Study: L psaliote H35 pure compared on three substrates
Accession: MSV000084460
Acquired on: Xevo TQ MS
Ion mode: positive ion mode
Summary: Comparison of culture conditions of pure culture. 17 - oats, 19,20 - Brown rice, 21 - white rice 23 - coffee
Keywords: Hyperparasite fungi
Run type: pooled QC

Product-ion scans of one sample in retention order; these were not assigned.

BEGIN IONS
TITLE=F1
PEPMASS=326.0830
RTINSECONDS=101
124.0415 367
136.0641 95
177.0894 89
195.0992 993
195.9388 100
265.1134 133
284.0970 133
285.1012 999
286.0980 273
289.0026 102
END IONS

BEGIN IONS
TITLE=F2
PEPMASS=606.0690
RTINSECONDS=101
345.9732 324
454.0083 977
455.0174 660
470.0085 91
471.0148 487
472.0195 999
473.0288 277
474.0258 97
568.0225 94
589.0481 90
END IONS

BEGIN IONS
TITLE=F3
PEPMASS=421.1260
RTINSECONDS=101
83.0489 185
166.0474 280
166.0563 147
188.0431 136
248.0896 999
249.0969 367
258.0601 129
335.0305 302
341.9854 161
379.0209 131
END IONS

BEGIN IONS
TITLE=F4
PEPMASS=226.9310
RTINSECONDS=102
141.9974 214
145.0667 284
167.0117 310
169.0189 258
184.0974 623
188.9907 319
191.0601 239
201.0446 277
208.0951 999
212.0957 272
END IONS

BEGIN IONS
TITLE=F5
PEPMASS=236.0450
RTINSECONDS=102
145.0643 464
151.0348 465
176.0723 771
187.0933 514
192.0885 638
195.0902 999
207.0725 533
218.0478 843
218.1001 517
220.0976 981
END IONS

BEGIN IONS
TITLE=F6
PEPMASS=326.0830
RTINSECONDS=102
177.0813 34
177.0903 130
195.0984 999
196.1014 118
246.0076 47
265.1200 99
285.1003 423
286.0961 49
286.1115 40
287.0130 35
END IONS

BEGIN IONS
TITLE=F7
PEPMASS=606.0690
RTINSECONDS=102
345.9800 287
399.0265 70
415.0099 70
444.0212 82
454.0092 999
455.0150 629
471.0111 407
472.0175 826
473.0247 288
568.0137 73
END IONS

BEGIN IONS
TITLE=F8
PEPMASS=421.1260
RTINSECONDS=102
248.0919 999
274.1045 155
277.0595 160
335.0352 657
336.0241 247
339.2086 161
341.9998 147
361.0130 183
379.0086 403
380.0280 148
END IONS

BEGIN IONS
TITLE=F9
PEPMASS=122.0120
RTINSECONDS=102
94.0621 600
96.0842 999
97.0783 989
104.0572 330
108.0499 879
119.9947 180
END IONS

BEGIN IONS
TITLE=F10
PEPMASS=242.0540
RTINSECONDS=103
73.0656 734
136.0627 665
156.0067 873
166.0477 664
183.0816 957
208.0961 936
223.0218 651
224.0884 999
225.0943 687
226.0570 706
END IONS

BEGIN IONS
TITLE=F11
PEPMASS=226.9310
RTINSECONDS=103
95.0520 293
126.9472 239
139.0908 241
141.9991 694
152.0728 286
174.0020 256
184.0966 999
185.0350 219
208.0605 204
208.0990 467
END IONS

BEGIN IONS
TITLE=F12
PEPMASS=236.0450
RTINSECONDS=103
141.9992 282
154.9786 312
176.0669 334
192.0865 301
197.0009 338
201.0549 403
207.0646 269
217.0438 443
218.0475 999
220.0941 727
END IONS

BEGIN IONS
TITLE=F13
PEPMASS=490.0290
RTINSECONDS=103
286.1039 537
335.0200 555
349.0040 707
395.0718 621
401.9823 835
445.0836 724
446.1026 931
457.0728 481
473.0616 999
474.0634 812
END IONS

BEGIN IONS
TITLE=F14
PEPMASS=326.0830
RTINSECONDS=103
124.0374 99
195.0989 646
241.0464 94
244.9899 86
246.0051 160
265.1166 261
266.0221 115
284.0601 94
285.1014 999
286.1038 143
END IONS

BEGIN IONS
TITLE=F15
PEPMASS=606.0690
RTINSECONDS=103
252.9910 137
345.9743 209
443.0162 123
454.0102 999
455.0120 736
456.0161 128
471.0091 474
472.0199 920
473.0233 342
568.0176 142
END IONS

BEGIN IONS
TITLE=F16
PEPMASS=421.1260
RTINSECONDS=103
166.0463 337
248.0916 999
249.0971 247
318.0113 255
335.0240 993
336.0318 368
344.9854 263
379.0086 227
379.0232 615
380.0214 283
END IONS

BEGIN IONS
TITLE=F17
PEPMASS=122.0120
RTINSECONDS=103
68.0469 386
77.0390 336
80.0469 534
94.0406 999
94.0603 692
106.0295 643
106.0455 465
107.0479 653
108.0418 551
109.0591 376
END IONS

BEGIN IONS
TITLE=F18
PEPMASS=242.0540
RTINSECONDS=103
95.0297 722
144.1021 837
179.0293 696
182.9875 599
183.0829 744
200.0052 618
224.0924 999
225.0933 595
226.0936 573
227.0732 565
END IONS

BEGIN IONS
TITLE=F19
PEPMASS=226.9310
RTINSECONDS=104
101.9669 266
140.0400 335
180.1025 336
184.0956 484
187.9695 359
188.9746 262
188.9912 269
189.9689 578
189.9825 342
208.0963 999
END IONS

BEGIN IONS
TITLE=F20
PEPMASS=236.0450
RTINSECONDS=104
136.0737 594
155.9799 479
178.0875 502
195.0857 986
195.9311 455
218.0496 675
218.0819 934
220.0507 572
220.0966 999
222.0726 509
END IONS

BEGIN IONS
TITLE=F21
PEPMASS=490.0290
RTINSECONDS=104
180.9649 596
248.9459 600
284.0174 834
313.1154 702
333.0352 623
344.9725 869
345.0171 621
346.9806 866
473.0750 999
473.9964 677
END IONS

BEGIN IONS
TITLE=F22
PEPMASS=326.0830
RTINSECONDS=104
124.0393 122
195.0980 123
200.9775 130
226.1432 112
246.0125 140
280.1193 256
281.1084 104
285.1017 999
286.1044 319
289.0269 182
END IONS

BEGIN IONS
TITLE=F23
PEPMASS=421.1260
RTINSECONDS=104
166.0466 408
248.0924 999
306.9978 172
307.0159 371
320.8997 156
335.0270 575
379.0196 253
379.0920 123
381.0302 177
403.0574 123
END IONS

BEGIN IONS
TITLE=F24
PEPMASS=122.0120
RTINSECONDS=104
77.0414 318
78.0379 164
78.0455 110
80.0473 394
93.0479 520
94.0478 120
106.0222 221
106.0573 378
108.0469 999
109.0454 249
END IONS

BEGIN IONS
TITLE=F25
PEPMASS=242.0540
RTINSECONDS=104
139.0555 384
144.1071 415
179.0249 451
181.0973 777
182.0862 380
183.0845 786
198.1122 999
200.0025 450
225.0929 602
226.0954 526
END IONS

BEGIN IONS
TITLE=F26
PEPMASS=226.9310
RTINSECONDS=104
141.9980 436
151.0409 327
169.0180 440
185.9839 295
187.9848 501
189.9721 713
191.0719 362
208.0963 999
210.0724 547
211.0592 284
END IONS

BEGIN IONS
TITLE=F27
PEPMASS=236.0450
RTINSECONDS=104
136.0740 473
152.0444 552
160.0585 726
190.0852 660
192.0948 708
193.9340 632
195.0826 499
196.0171 489
218.0424 470
218.0807 999
END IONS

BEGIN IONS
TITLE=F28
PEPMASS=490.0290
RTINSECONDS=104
115.0024 446
266.0154 533
295.0145 493
313.1210 999
346.9999 579
414.8110 589
443.0782 743
448.2182 522
451.9102 433
474.0774 463
END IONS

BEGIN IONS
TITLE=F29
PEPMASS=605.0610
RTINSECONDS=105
345.9772 199
454.0106 999
455.0139 552
456.0157 210
470.0044 952
471.0117 960
472.0169 979
473.0232 187
488.0145 320
489.0117 197
END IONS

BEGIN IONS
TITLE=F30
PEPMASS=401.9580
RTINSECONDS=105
264.9887 636
273.0080 650
301.0098 736
304.9932 734
318.0096 992
345.0178 814
361.0236 999
361.9670 627
363.0049 687
387.0298 590
END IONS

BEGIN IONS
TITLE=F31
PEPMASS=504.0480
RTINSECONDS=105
300.0147 96
342.0175 371
343.0231 154
344.0177 133
344.0325 445
356.1439 89
388.0223 999
389.0121 161
389.0531 119
416.0284 97
END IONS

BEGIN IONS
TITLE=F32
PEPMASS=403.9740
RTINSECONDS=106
194.0826 479
275.9955 798
290.1003 484
300.0919 492
323.1378 569
343.0233 469
362.0051 641
363.0177 476
364.1805 469
366.0193 999
END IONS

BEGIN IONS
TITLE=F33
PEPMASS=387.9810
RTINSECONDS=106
202.0129 381
217.9923 639
236.9848 394
256.0037 341
331.0071 732
337.1862 518
342.0207 417
344.0342 999
346.0036 915
349.0162 820
END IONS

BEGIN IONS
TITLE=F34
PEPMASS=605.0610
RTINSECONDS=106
299.0102 272
333.9738 298
403.0214 303
454.0051 583
455.0192 290
471.0190 589
472.0296 406
475.1906 999
538.0114 319
547.0959 367
END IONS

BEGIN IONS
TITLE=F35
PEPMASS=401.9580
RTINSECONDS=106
101.0620 842
306.0159 686
318.9892 823
320.9927 675
341.0116 999
343.0347 721
356.0485 661
361.0416 806
361.1139 848
363.9833 784
END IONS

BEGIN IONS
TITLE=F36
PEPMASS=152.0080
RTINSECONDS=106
72.9381 577
110.0354 249
110.0615 98
111.9687 78
113.9635 999
124.0729 93
125.0661 68
134.0568 113
135.0296 441
136.0165 119
END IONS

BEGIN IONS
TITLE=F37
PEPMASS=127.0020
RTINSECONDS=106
80.0525 902
82.0603 344
84.0847 275
103.0517 213
108.0329 118
108.0449 881
109.9709 200
110.0368 999
112.0299 241
END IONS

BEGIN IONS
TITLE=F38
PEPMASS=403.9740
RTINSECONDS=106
180.0892 495
194.0801 631
217.9749 352
234.0053 679
275.9731 397
275.9957 374
300.0892 411
307.1361 351
363.0290 366
363.0624 999
END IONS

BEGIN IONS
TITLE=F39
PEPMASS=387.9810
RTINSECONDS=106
216.9852 612
217.9903 756
259.0272 820
289.0170 525
308.9954 744
344.0417 999
346.9741 612
347.0451 580
349.0059 671
350.0212 674
END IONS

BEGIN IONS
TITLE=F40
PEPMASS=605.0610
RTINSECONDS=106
129.0562 401
254.0598 366
366.0535 354
426.1397 420
453.0364 584
475.2002 999
476.1845 355
549.0359 462
566.0053 682
590.0746 765
END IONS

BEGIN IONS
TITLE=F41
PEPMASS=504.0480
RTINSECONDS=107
242.9914 887
256.0771 564
299.0157 999
305.0071 551
342.0079 663
368.9962 594
388.0204 625
422.2440 702
462.0210 646
488.0570 616
END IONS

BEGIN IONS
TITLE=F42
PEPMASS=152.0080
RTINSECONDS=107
72.9375 507
110.0373 326
111.9661 227
113.9660 999
124.0780 167
125.0555 87
134.0618 112
135.0322 478
136.0129 84
141.0372 78
END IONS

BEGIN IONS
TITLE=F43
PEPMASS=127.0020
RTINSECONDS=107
80.0473 327
82.0370 275
90.0330 80
102.0509 232
108.0431 149
109.0262 100
110.0348 999
110.1279 37
END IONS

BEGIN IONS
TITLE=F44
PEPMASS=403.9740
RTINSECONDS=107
83.0134 549
114.9525 590
234.0093 569
246.0128 690
247.0190 529
277.0264 653
307.1232 999
321.0298 540
347.9799 563
362.0371 531
END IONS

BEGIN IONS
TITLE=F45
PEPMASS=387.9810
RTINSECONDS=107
217.9854 543
232.9710 475
235.9934 648
255.0116 838
332.0240 999
341.0322 540
344.0356 639
345.0230 628
346.9904 797
349.0161 965
END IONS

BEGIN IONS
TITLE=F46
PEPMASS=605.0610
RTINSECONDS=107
299.0163 643
457.1848 429
461.1646 328
470.0001 378
472.0269 318
475.1903 999
475.2155 311
476.1910 425
482.9869 391
590.0640 325
END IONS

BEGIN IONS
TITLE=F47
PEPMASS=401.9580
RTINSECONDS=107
219.9829 440
246.0119 999
311.0153 601
314.0045 460
316.9839 494
346.0226 403
360.0167 618
361.0070 544
362.0187 541
363.0182 451
END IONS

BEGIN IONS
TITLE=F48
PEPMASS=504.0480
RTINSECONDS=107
261.0118 314
277.9896 338
297.0117 322
299.0197 999
345.0018 294
372.0884 435
404.9644 281
444.0279 640
447.0621 329
487.0720 392
END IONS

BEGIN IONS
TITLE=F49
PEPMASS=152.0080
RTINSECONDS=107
72.9375 306
109.0530 144
110.0342 329
113.9628 701
113.9738 171
135.0318 999
136.0168 185
137.0304 99
137.0435 115
141.0398 175
END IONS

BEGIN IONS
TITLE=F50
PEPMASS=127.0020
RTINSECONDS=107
68.0106 107
81.0328 107
97.0531 87
101.0391 153
102.0466 113
102.9904 609
108.0469 463
110.0329 999
111.0319 553
125.0839 67
END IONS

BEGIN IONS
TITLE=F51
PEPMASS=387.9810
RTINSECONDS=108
179.9720 486
291.1361 592
300.0958 999
301.0194 677
306.9643 655
345.0343 505
345.9933 618
346.9859 512
347.0258 848
349.0049 566
END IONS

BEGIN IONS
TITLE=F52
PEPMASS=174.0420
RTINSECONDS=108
130.0586 510
130.0670 774
136.0433 649
136.0662 884
145.0624 530
146.0625 640
146.0991 999
148.0746 976
149.0736 546
159.0579 585
END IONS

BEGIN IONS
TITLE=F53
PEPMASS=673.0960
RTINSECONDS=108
234.0054 437
366.0486 288
523.0447 197
524.0494 360
525.0569 567
540.0437 208
541.0534 999
542.0403 205
542.0635 412
543.0645 314
END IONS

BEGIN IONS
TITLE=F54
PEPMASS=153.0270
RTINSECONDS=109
72.9372 427
110.0362 561
111.0404 176
113.9636 984
124.0672 225
124.0790 247
135.0281 999
135.0987 141
136.0173 323
137.0489 180
END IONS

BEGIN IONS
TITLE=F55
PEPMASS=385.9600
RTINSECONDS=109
250.0631 970
277.0293 538
279.0389 516
335.9586 534
344.1545 505
344.9939 626
345.9695 899
347.0288 999
368.0985 670
369.1071 644
END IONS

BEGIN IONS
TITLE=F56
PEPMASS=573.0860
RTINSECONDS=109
136.0674 551
234.0037 846
306.0363 572
346.9875 768
366.0379 999
366.0575 953
386.0447 838
515.0504 617
516.0782 626
538.0479 670
END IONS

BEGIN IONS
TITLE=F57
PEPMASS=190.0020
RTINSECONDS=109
134.0619 370
146.0534 308
146.0674 376
148.0737 629
162.0536 602
162.0895 302
172.0409 999
174.0512 282
174.0888 356
176.0392 276
END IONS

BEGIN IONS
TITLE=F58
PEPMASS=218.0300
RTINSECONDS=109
141.0090 338
146.0567 482
146.0953 269
162.0776 394
190.0877 279
201.0481 364
202.0499 999
202.0887 383
203.0513 297
204.1000 357
END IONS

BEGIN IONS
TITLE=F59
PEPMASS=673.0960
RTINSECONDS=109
145.0326 375
364.0310 386
365.9773 313
372.0297 832
374.4500 397
480.0214 999
481.0293 698
497.0345 329
498.0303 537
586.0215 350
END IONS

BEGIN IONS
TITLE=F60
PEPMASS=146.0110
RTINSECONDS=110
103.0532 52
116.0132 118
117.0213 66
118.0117 100
118.0618 76
120.0480 71
128.0503 999
130.0598 72
132.0692 59
133.0541 86
END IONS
